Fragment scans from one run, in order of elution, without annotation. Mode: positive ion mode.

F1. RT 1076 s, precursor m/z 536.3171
ABUNDANT (above 50% of base peak) at m/z 104.114.
LESS ABUNDANT (10-50%) at m/z 299.037.
LOW ABUNDANCE (below 10%) at m/z 125.013 184.086 314.331 414.993.

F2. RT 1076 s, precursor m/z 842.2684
ABUNDANT (above 50% of base peak) at m/z 756.305.
LESS ABUNDANT (10-50%) at m/z 293.214 741.093 742.389 754.350 755.165 768.283 782.264.
LOW ABUNDANCE (below 10%) at m/z 184.080 323.092 544.456 570.128 585.236 585.919 728.355 755.799 757.011 768.629 772.165 796.407 826.027 826.334.

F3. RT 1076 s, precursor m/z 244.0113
ABUNDANT (above 50% of base peak) at m/z 54.910 83.082.
LESS ABUNDANT (10-50%) at m/z 72.959 97.086 159.952 216.054.
LOW ABUNDANCE (below 10%) at m/z 56.958 68.999 81.051 102.958 107.060 112.011 113.905 121.024 129.983 131.991 157.928 161.996 163.093 181.076 188.110 226.115.

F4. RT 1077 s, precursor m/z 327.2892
ABUNDANT (above 50% of base peak) at m/z 88.021.
LESS ABUNDANT (10-50%) at m/z 56.970 89.068 98.991.
LOW ABUNDANCE (below 10%) at m/z 57.971 67.000 69.013 70.004 71.059 81.017 83.076 85.037 97.063 109.130 123.118 153.050 233.145 251.014 253.142 309.238.

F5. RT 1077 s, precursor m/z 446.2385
ABUNDANT (above 50% of base peak) at m/z 98.974 360.010.
LESS ABUNDANT (10-50%) at m/z 73.013 91.016 119.008 123.117 149.005 184.163 202.205 203.181 204.127 284.778 335.180 341.928 358.968.
LOW ABUNDANCE (below 10%) at m/z 74.103 81.069 166.963 185.068 186.050 285.300 429.120.

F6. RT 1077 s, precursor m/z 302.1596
ABUNDANT (above 50% of base peak) at m/z 99.048.
LESS ABUNDANT (10-50%) at m/z 102.055 123.112 213.123.
LOW ABUNDANCE (below 10%) at m/z 54.893 56.899 68.986 70.935 81.076 85.021 95.083 107.085 112.974 132.989 137.048 141.103 163.104 202.172 218.104 255.901 274.094 284.128.

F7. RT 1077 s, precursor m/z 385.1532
ABUNDANT (above 50% of base peak) at m/z 224.976 226.987 331.169.
LESS ABUNDANT (10-50%) at m/z 57.054 73.081 91.081 119.091 149.053 161.962 167.041 172.016 221.126 223.080 225.855 239.150 240.092 241.048 245.992 275.062 301.053 327.128 369.287.

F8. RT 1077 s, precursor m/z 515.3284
ABUNDANT (above 50% of base peak) at m/z 459.298.
LESS ABUNDANT (10-50%) at m/z 403.317 441.313.
LOW ABUNDANCE (below 10%) at m/z 347.190 385.297 497.384.

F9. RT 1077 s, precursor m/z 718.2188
ABUNDANT (above 50% of base peak) at m/z 184.001 240.133.
LESS ABUNDANT (10-50%) at m/z 67.079 81.025 83.036 95.111 97.096 98.043 112.037 123.081 196.247 202.046 222.200 386.711 428.745 470.846 512.931 580.974 608.045.
LOW ABUNDANCE (below 10%) at m/z 126.098 140.187 516.814.

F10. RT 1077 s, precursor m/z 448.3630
ABUNDANT (above 50% of base peak) at m/z 171.076 199.208.
LESS ABUNDANT (10-50%) at m/z 149.014 359.914 430.193.
LOW ABUNDANCE (below 10%) at m/z 72.971 98.921 102.073 109.080 119.111 133.086 149.965 167.074 168.064 222.972 224.066 224.986 339.201 342.164 358.960 362.032 368.390.

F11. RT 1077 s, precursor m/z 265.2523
ABUNDANT (above 50% of base peak) at m/z 54.953 56.977 69.037 81.061 83.080 95.071 97.035 109.047 121.151 248.271.
LESS ABUNDANT (10-50%) at m/z 66.970 69.972 71.007 79.105 82.053 84.021 96.127 98.025 111.152 122.109 135.125 136.072.

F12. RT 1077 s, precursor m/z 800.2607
ABUNDANT (above 50% of base peak) at m/z 278.181 304.099 322.141.
LESS ABUNDANT (10-50%) at m/z 91.107 97.061 107.088 123.079 149.192 153.995 183.991 210.166 261.308 279.213 284.135 294.288 310.317 684.031 782.340.
LOW ABUNDANCE (below 10%) at m/z 381.416 437.315 491.112 574.572.

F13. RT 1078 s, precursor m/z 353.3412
ABUNDANT (above 50% of base peak) at m/z 56.926 68.913 71.063 80.957 95.092 97.035 109.086 297.086 335.136.
LESS ABUNDANT (10-50%) at m/z 54.961 85.052 98.861 100.059 111.048 121.068 123.014 135.126 152.996 191.227 209.055 293.070 317.187.

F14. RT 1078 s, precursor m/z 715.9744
ABUNDANT (above 50% of base peak) at m/z 238.194 426.728 468.905 510.987 578.873.
LESS ABUNDANT (10-50%) at m/z 120.960 357.037 384.946 398.814 399.457 399.866 401.013 427.158 441.741 472.827 483.733 514.863 542.914 564.044 592.003 605.922 606.350.

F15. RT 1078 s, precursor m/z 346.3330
ABUNDANT (above 50% of base peak) at m/z 56.968 69.061 71.038 81.041 83.075 95.047 97.133 135.048 327.311.
LESS ABUNDANT (10-50%) at m/z 55.027 67.005 85.024 102.110 109.089 111.112 121.151 123.093 133.121 163.027 271.059 289.064 299.358.

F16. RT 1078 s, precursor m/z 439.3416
ABUNDANT (above 50% of base peak) at m/z 81.056 379.331.
LESS ABUNDANT (10-50%) at m/z 57.041 67.046 69.002 71.044 83.074 85.051 95.051 97.055 99.081 109.127 113.024 123.118 125.142 127.060 197.044 299.288 339.357 421.347.
LOW ABUNDANCE (below 10%) at m/z 144.961 325.083.

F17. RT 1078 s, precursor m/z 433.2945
ABUNDANT (above 50% of base peak) at m/z 119.131 120.116.
LESS ABUNDANT (10-50%) at m/z 71.060 123.120 135.115 136.085 141.164 149.013 247.197 273.091 377.215 415.487.
LOW ABUNDANCE (below 10%) at m/z 57.004 69.022 80.994 83.108 95.040 109.077 147.085 165.015 321.246 415.019.

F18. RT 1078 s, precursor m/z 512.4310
ABUNDANT (above 50% of base peak) at m/z 340.334 368.354.
LESS ABUNDANT (10-50%) at m/z 104.082 133.032 311.285 459.469.
LOW ABUNDANCE (below 10%) at m/z 71.054 73.007 81.063 89.079 106.042 129.045 183.983 283.108 300.324 327.246 328.332 368.852 441.336 476.337 477.406 494.163.

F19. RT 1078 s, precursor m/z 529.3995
ABUNDANT (above 50% of base peak) at m/z 105.003 183.974 511.510.
LESS ABUNDANT (10-50%) at m/z 258.229.
LOW ABUNDANCE (below 10%) at m/z 88.029 452.487.

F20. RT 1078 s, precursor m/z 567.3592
ABUNDANT (above 50% of base peak) at m/z 314.334.
LESS ABUNDANT (10-50%) at m/z 508.357 550.375.
LOW ABUNDANCE (below 10%) at m/z 104.073.

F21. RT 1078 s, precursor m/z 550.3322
ABUNDANT (above 50% of base peak) at m/z 315.316 492.396.
LESS ABUNDANT (10-50%) at m/z 104.062 314.362.
LOW ABUNDANCE (below 10%) at m/z 61.926 86.067 146.994 184.124 221.115 222.127 225.098 239.091 240.051 346.288 491.408.

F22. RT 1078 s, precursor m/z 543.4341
ABUNDANT (above 50% of base peak) at m/z 341.303 342.376 343.355.
LESS ABUNDANT (10-50%) at m/z 123.116 124.119 285.211 340.321.
LOW ABUNDANCE (below 10%) at m/z 81.056 102.027 104.040 125.100 184.102 283.282 284.281 286.248 301.331 367.390 368.310 369.296 441.318 484.274 525.389.

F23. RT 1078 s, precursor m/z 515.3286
ABUNDANT (above 50% of base peak) at m/z 159.002 381.344 459.309.
LESS ABUNDANT (10-50%) at m/z 104.114.
LOW ABUNDANCE (below 10%) at m/z 57.003 146.958 227.096 265.238 313.307 441.436 483.439.

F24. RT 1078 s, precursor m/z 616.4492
ABUNDANT (above 50% of base peak) at m/z 102.141 213.115 453.405.
LESS ABUNDANT (10-50%) at m/z 95.059 123.028 142.003 185.091 202.078 216.125 285.138 313.190 343.175 425.329 441.369 469.365 485.244 581.477.
LOW ABUNDANCE (below 10%) at m/z 175.047 325.202 325.792 392.214 545.074.

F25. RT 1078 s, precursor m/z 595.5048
ABUNDANT (above 50% of base peak) at m/z 210.221.
LESS ABUNDANT (10-50%) at m/z 64.916 183.995 227.183.
LOW ABUNDANCE (below 10%) at m/z 80.970 95.120 96.928 173.028 192.009 209.187 316.185 339.271 419.425 447.341 449.042 449.394 490.144 509.273 510.421 535.424 577.417 577.737.

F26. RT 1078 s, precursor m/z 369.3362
ABUNDANT (above 50% of base peak) at m/z 149.039 166.992 299.013.
LESS ABUNDANT (10-50%) at m/z 281.084 327.099.
LOW ABUNDANCE (below 10%) at m/z 56.991 68.984 70.970 73.010 81.033 83.030 85.088 91.089 95.025 97.127 102.083 111.132 225.112 257.150 282.986 312.351 313.223.

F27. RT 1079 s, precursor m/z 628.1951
ABUNDANT (above 50% of base peak) at m/z 355.042.
LESS ABUNDANT (10-50%) at m/z 72.994 223.039 225.089 285.117 297.041 298.939 299.254 358.952 371.039 429.086.
LOW ABUNDANCE (below 10%) at m/z 149.077 167.026 227.085 241.123 268.984 301.203 325.153 326.140 340.203 373.024 445.151.

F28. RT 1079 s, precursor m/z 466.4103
ABUNDANT (above 50% of base peak) at m/z 294.316 312.360.
LESS ABUNDANT (10-50%) at m/z 392.360 448.355.
LOW ABUNDANCE (below 10%) at m/z 89.040 133.074 155.029 293.899 431.151.

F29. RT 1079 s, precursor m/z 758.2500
ABUNDANT (above 50% of base peak) at m/z 184.074.
LESS ABUNDANT (10-50%) at m/z 280.314 281.187 298.964 300.024 355.049 359.008 360.143.
LOW ABUNDANCE (below 10%) at m/z 95.072 148.980 166.994 184.925 221.091 225.040 237.228 239.273 285.002 359.744 415.987 430.024 469.879 596.960.

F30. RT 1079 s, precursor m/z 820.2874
ABUNDANT (above 50% of base peak) at m/z 80.990 83.069 95.084 238.220 264.264 282.159.
LESS ABUNDANT (10-50%) at m/z 111.033 112.048 123.070 135.135 137.106 140.066 154.050 168.056 182.133 184.047 194.185 210.047 224.113 250.087 268.177 325.166.

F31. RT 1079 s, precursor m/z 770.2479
ABUNDANT (above 50% of base peak) at m/z 184.133.
LESS ABUNDANT (10-50%) at m/z 69.014 81.100 82.990 123.052 137.137 165.161 255.198 270.235 292.123 310.076 428.096 477.424 484.409 490.225 494.064 497.769 578.721 591.322 599.926 634.491 646.210.

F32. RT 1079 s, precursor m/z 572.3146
ABUNDANT (above 50% of base peak) at m/z 425.424.
LESS ABUNDANT (10-50%) at m/z 67.089 299.164.
LOW ABUNDANCE (below 10%) at m/z 85.072 95.076 109.131 112.985 183.980 187.079 239.158 313.245 439.391.

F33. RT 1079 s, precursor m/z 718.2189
ABUNDANT (above 50% of base peak) at m/z 184.049 240.109 241.194.
LESS ABUNDANT (10-50%) at m/z 80.996 86.026 95.104 96.106 97.108 109.067 123.116 124.117 185.080 196.215 222.064 223.183 400.746 471.843 485.860 566.990 659.995.
LOW ABUNDANCE (below 10%) at m/z 166.117 197.165.

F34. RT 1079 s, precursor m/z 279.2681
ABUNDANT (above 50% of base peak) at m/z 148.912.
LESS ABUNDANT (10-50%) at m/z 57.020.
LOW ABUNDANCE (below 10%) at m/z 68.964 70.985 80.996 87.017 95.030 97.066 109.043 125.004 135.122 167.069.

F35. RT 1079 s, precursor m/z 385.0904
ABUNDANT (above 50% of base peak) at m/z 225.150 239.060.
LESS ABUNDANT (10-50%) at m/z 72.970 91.055 149.023 167.001 221.046 227.050 295.169 299.016 329.187 356.744 367.239.
LOW ABUNDANCE (below 10%) at m/z 56.981 99.082 102.110 123.059 281.064 283.173 311.258 313.102 339.100.

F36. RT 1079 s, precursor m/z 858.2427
ABUNDANT (above 50% of base peak) at m/z 184.125.
LESS ABUNDANT (10-50%) at m/z 287.996 291.224 325.331 441.463 529.140 543.849 554.195 571.999 572.513 594.149 599.338 599.971 675.620 733.746 739.945 773.466 797.404 798.192 799.218 814.434 840.105.

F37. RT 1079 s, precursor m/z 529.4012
ABUNDANT (above 50% of base peak) at m/z 104.085 184.044.
LESS ABUNDANT (10-50%) at m/z 105.126 185.002 512.409.
LOW ABUNDANCE (below 10%) at m/z 59.979 86.076 102.130 347.318 369.341 453.361 471.260.

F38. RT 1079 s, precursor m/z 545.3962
ABUNDANT (above 50% of base peak) at m/z 104.044 184.060.
LESS ABUNDANT (10-50%) at m/z 86.086 102.133 105.042 185.063 471.394 485.235 485.896 486.332 527.407.
LOW ABUNDANCE (below 10%) at m/z 88.020 95.107 120.940 181.988 321.013 341.259 343.424 347.211 415.161 489.203 509.335.

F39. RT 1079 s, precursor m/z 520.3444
ABUNDANT (above 50% of base peak) at m/z 104.131 184.058.
LESS ABUNDANT (10-50%) at m/z 502.361.
LOW ABUNDANCE (below 10%) at m/z 86.100 158.986 160.012 258.101 267.290 383.256.

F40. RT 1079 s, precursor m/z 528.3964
ABUNDANT (above 50% of base peak) at m/z 184.016.
LESS ABUNDANT (10-50%) at m/z 88.065 102.106 510.357.
LOW ABUNDANCE (below 10%) at m/z 60.006 80.984 83.113 85.081 86.101 100.062 110.921 133.002 175.089 177.102 257.917 283.202 312.899 328.091 340.194 345.347 472.400 493.109.

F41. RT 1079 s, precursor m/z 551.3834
ABUNDANT (above 50% of base peak) at m/z 315.288.
LESS ABUNDANT (10-50%) at m/z 492.281.
LOW ABUNDANCE (below 10%) at m/z 62.019 104.132 221.114 222.089 225.074 239.028 240.043.

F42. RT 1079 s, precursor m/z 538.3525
ABUNDANT (above 50% of base peak) at m/z 104.065 184.075.
LESS ABUNDANT (10-50%) at m/z 299.000 416.966 520.438.
LOW ABUNDANCE (below 10%) at m/z 86.000 102.100 122.998 125.089 148.971 167.045 181.937 223.015 258.125 283.076 300.138 300.848 301.197 343.199 355.422 484.467 503.371.

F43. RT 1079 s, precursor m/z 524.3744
ABUNDANT (above 50% of base peak) at m/z 104.115 184.066.
LESS ABUNDANT (10-50%) at m/z 89.082 105.124 133.060 185.015 185.969 508.335.
LOW ABUNDANCE (below 10%) at m/z 83.061 85.093 86.070 100.002 106.125 177.044 326.387 327.045 375.861 385.292 465.180 466.381 473.414 509.291.

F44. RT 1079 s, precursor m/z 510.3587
ABUNDANT (above 50% of base peak) at m/z 104.119.
LESS ABUNDANT (10-50%) at m/z 184.006.
LOW ABUNDANCE (below 10%) at m/z 86.104 167.996 449.288.

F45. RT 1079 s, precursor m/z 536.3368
ABUNDANT (above 50% of base peak) at m/z 104.123.
LESS ABUNDANT (10-50%) at m/z 299.074 415.046.
LOW ABUNDANCE (below 10%) at m/z 148.985 166.970 184.069 223.111 281.038 344.927 358.856 359.211 503.129.

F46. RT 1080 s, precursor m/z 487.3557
ABUNDANT (above 50% of base peak) at m/z 445.324.
LESS ABUNDANT (10-50%) at m/z 74.080 95.091 119.112 176.994 215.177 313.322 347.301 427.176 453.450.
LOW ABUNDANCE (below 10%) at m/z 56.986 61.977 68.993 102.128 109.030 123.052 135.028 141.061 145.924 203.178 229.172 299.311.

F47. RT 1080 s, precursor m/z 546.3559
ABUNDANT (above 50% of base peak) at m/z 104.134 158.999 410.386 488.328.
LESS ABUNDANT (10-50%) at m/z 159.994 184.028 409.280 487.351 529.408.
LOW ABUNDANCE (below 10%) at m/z 73.967 86.045 89.024 95.131 119.145 121.035 123.083 133.063 147.065 294.364 342.354 473.232 491.227.

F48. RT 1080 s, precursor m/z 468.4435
ABUNDANT (above 50% of base peak) at m/z 369.378.
LESS ABUNDANT (10-50%) at m/z 311.278 312.242 329.363 368.367.
LOW ABUNDANCE (below 10%) at m/z 61.952 69.067 81.048 83.052 85.056 97.094 109.149 111.063 123.032 159.014 165.030 184.085 293.266 371.860 409.329 413.409 451.242.

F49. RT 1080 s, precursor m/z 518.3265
ABUNDANT (above 50% of base peak) at m/z 159.006 382.348.
LESS ABUNDANT (10-50%) at m/z 159.997 381.325 460.276 484.420.
LOW ABUNDANCE (below 10%) at m/z 56.900 105.116 109.022 148.961 227.165 228.144 239.050 245.134 265.252 266.259 298.996 313.298 314.356 442.278 459.217 501.351.

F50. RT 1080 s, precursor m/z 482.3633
ABUNDANT (above 50% of base peak) at m/z 104.124 341.332.
LESS ABUNDANT (10-50%) at m/z 85.113 88.997 133.085 182.219 184.144 283.175 422.300 464.298.
LOW ABUNDANCE (below 10%) at m/z 56.889 58.001 86.068 95.118 123.078 176.869 183.149 239.960 310.329 421.373 447.375 465.482.

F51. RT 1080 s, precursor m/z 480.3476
ABUNDANT (above 50% of base peak) at m/z 182.169.
LESS ABUNDANT (10-50%) at m/z 168.169.
LOW ABUNDANCE (below 10%) at m/z 104.106 184.106 223.059 241.086 297.052 299.296 339.241.

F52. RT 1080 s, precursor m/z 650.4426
ABUNDANT (above 50% of base peak) at m/z 184.059.
LESS ABUNDANT (10-50%) at m/z 590.516.
LOW ABUNDANCE (below 10%) at m/z 94.965 149.021 185.147 366.410 579.146 614.460 632.379.

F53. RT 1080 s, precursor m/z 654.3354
ABUNDANT (above 50% of base peak) at m/z 581.254 637.380.
LESS ABUNDANT (10-50%) at m/z 525.154.
LOW ABUNDANCE (below 10%) at m/z 123.121 295.231 366.349 393.408 416.170 448.256 469.144 524.806 525.514 537.322 556.378 582.051 583.437 594.291 601.528 619.550 636.221 636.677 637.915.

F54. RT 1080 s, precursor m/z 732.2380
ABUNDANT (above 50% of base peak) at m/z 236.255 254.209.
LESS ABUNDANT (10-50%) at m/z 68.985 81.031 95.081 97.064 98.013 111.123 123.143 137.133 184.069 210.181.
LOW ABUNDANCE (below 10%) at m/z 67.019 83.077 112.034 133.090 140.053 154.098 166.201 180.197 211.151 219.218.

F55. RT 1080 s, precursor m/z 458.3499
ABUNDANT (above 50% of base peak) at m/z 127.103 203.057.
LESS ABUNDANT (10-50%) at m/z 57.029 102.074 109.078 139.158 174.152 181.001 185.064 195.153 199.012 308.309 402.184.
LOW ABUNDANCE (below 10%) at m/z 89.082 121.047 133.019 149.169 153.005 291.265 311.115 315.223 325.401.

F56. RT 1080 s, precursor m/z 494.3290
ABUNDANT (above 50% of base peak) at m/z 104.062 183.971.
LESS ABUNDANT (10-50%) at m/z 102.086 476.422.
LOW ABUNDANCE (below 10%) at m/z 86.073 88.113 95.064 109.145 123.085 124.146 134.111 135.077 149.180 181.001 182.112 207.148 223.090 243.206 311.199 314.343 394.332 458.358.

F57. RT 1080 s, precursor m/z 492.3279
ABUNDANT (above 50% of base peak) at m/z 363.257 419.201.
LESS ABUNDANT (10-50%) at m/z 88.080 146.930 202.083 216.023 285.052 307.097 346.214 385.139 474.413 475.348 486.341.
LOW ABUNDANCE (below 10%) at m/z 74.089 95.094 124.139 164.929 183.989 320.230 362.315 405.286 422.208.

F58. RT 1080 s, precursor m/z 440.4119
ABUNDANT (above 50% of base peak) at m/z 385.285.
LESS ABUNDANT (10-50%) at m/z 56.949 68.973 81.070 83.056 95.116 98.964 109.149 111.053 121.100 135.052 159.055 181.168 199.126 203.173 329.219 334.718 341.420 352.182 381.293.
LOW ABUNDANCE (below 10%) at m/z 152.991 233.126.

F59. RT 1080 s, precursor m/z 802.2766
ABUNDANT (above 50% of base peak) at m/z 280.281 324.220.
LESS ABUNDANT (10-50%) at m/z 94.990 182.147 184.130 196.138 228.109 240.248 242.113 263.214 281.259 306.260.
LOW ABUNDANCE (below 10%) at m/z 81.053 85.016 121.049 123.099 126.096 135.007 210.199 226.074 238.244 784.189.

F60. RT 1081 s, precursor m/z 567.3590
ABUNDANT (above 50% of base peak) at m/z 315.342 551.406.
LESS ABUNDANT (10-50%) at m/z 104.082 184.093 375.340 515.677.
LOW ABUNDANCE (below 10%) at m/z 95.007 123.111 125.101 147.055 161.070 176.891 202.187 210.102 449.239 476.415 497.367 508.293 509.347 510.248 533.428 550.356.

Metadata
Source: Homo sapiens
Mass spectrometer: Orbitrap Eclipse
Material: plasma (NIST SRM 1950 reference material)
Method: MS/MS in quadrupole linear ion trap
Project: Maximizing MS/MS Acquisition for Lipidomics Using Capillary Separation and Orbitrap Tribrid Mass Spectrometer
